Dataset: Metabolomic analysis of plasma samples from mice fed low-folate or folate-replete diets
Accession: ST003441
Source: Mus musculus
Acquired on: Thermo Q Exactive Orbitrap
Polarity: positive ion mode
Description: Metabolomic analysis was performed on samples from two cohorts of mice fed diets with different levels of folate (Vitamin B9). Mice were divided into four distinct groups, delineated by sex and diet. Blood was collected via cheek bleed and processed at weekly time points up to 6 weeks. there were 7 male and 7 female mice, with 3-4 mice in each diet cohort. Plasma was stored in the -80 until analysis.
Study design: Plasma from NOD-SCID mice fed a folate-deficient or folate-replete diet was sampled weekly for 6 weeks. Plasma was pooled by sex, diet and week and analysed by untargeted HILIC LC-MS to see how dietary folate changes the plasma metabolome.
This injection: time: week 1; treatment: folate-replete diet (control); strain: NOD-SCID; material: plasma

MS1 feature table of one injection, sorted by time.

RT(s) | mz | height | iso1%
643 | 652.387 | 2.7e5 | -
643 | 147.113 | 2.1e5 | -
643 | 207.124 | 1.3e5 | -
644 | 219.134 | 5.0e5 | -
644 | 787.862 | 4.6e5 | -
644 | 708.373 | 3.1e5 | -
644 | 758.774 | 3.0e5 | -
644 | 87.399 | 2.7e5 | -
644 | 682.085 | 1.8e5 | -
644 | 618.181 | 1.7e5 | -
644 | 653.473 | 1.6e5 | -
644 | 286.151 | 1.2e5 | -
644 | 759.160 | 1.0e5 | -
646 | 308.091 | 5.3e5 | -
646 | 803.349 | 3.4e5 | -
646 | 803.465 | 2.7e5 | -
646 | 221.077 | 2.4e5 | -
646 | 758.718 | 2.0e5 | -
646 | 750.042 | 1.9e5 | -
646 | 676.218 | 1.9e5 | -
646 | 788.013 | 1.6e5 | -
647 | 744.725 | 4.6e5 | -
647 | 743.791 | 3.0e5 | -
647 | 787.661 | 1.9e5 | -
647 | 241.154 | 1.2e5 | -
648 | 212.087 | 3.7e5 | -
648 | 653.518 | 2.8e5 | -
648 | 123.055 | 1.6e5 | -
648 | 716.514 | 1.4e5 | -
648 | 300.983 | 1.2e5 | -
649 | 710.967 | 4.4e5 | -
649 | 781.912 | 3.7e5 | -
649 | 803.230 | 2.8e5 | -
649 | 751.393 | 1.9e5 | -
650 | 239.139 | 4.7e5 | -
650 | 212.106 | 4.0e5 | -
650 | 710.828 | 3.4e5 | -
650 | 278.909 | 3.2e5 | -
650 | 750.487 | 3.1e5 | -
650 | 652.255 | 3.0e5 | -
650 | 750.296 | 2.9e5 | -
650 | 716.239 | 2.8e5 | -
650 | 714.230 | 2.0e5 | -
650 | 236.928 | 1.5e5 | -
650 | 86.951 | 1.3e5 | -
651 | 822.907 | 3.0e5 | -
651 | 759.197 | 2.1e5 | -
651 | 910.262 | 1.7e5 | -
651 | 803.111 | 1.3e5 | -
651 | 370.354 | 1.2e5 | -
651 | 210.899 | 1.0e5 | -
653 | 176.961 | 1.1e6 | -
653 | 256.928 | 4.6e5 | -
653 | 438.842 | 3.5e5 | -
653 | 750.439 | 3.0e5 | -
653 | 743.591 | 2.0e5 | -
653 | 744.869 | 1.7e5 | -
653 | 254.938 | 1.7e5 | -
653 | 680.270 | 1.5e5 | -
653 | 676.083 | 1.5e5 | -
654 | 336.894 | 5.5e5 | -
654 | 416.860 | 4.7e5 | -
654 | 787.710 | 4.2e5 | -
654 | 744.536 | 3.5e5 | -
654 | 276.195 | 3.4e5 | -
654 | 223.075 | 1.8e5 | -
654 | 758.717 | 1.6e5 | -
654 | 578.775 | 1.1e5 | -
655 | 414.884 | 4.2e5 | -
655 | 460.824 | 1.2e5 | -
656 | 803.524 | 2.9e5 | -
656 | 436.866 | 2.3e5 | -
656 | 715.567 | 1.9e5 | -
657 | 358.876 | 4.0e5 | -
657 | 380.857 | 2.9e5 | -
657 | 788.111 | 2.2e5 | -
657 | 748.582 | 1.7e5 | -
657 | 357.933 | 1.6e5 | -
657 | 743.868 | 1.5e5 | -
659 | 750.392 | 5.1e5 | -
659 | 750.536 | 2.2e5 | -
659 | 708.277 | 1.7e5 | -
659 | 681.811 | 1.5e5 | -
660 | 682.085 | 1.7e5 | -
660 | 652.212 | 1.4e5 | -
660 | 316.894 | 1.2e5 | -
660 | 810.290 | 1.2e5 | -
660 | 757.554 | 1.0e5 | -
661 | 710.692 | 2.9e5 | -
661 | 683.223 | 2.1e5 | -
662 | 803.407 | 3.5e5 | -
663 | 708.230 | 2.6e5 | -
663 | 787.959 | 2.3e5 | -
663 | 233.149 | 1.6e5 | -
663 | 773.585 | 1.2e5 | -
663 | 87.175 | 1.2e5 | -
663 | 210.899 | 1.2e5 | -
664 | 853.493 | 3.9e5 | -
664 | 653.563 | 3.0e5 | -
664 | 751.545 | 2.5e5 | -
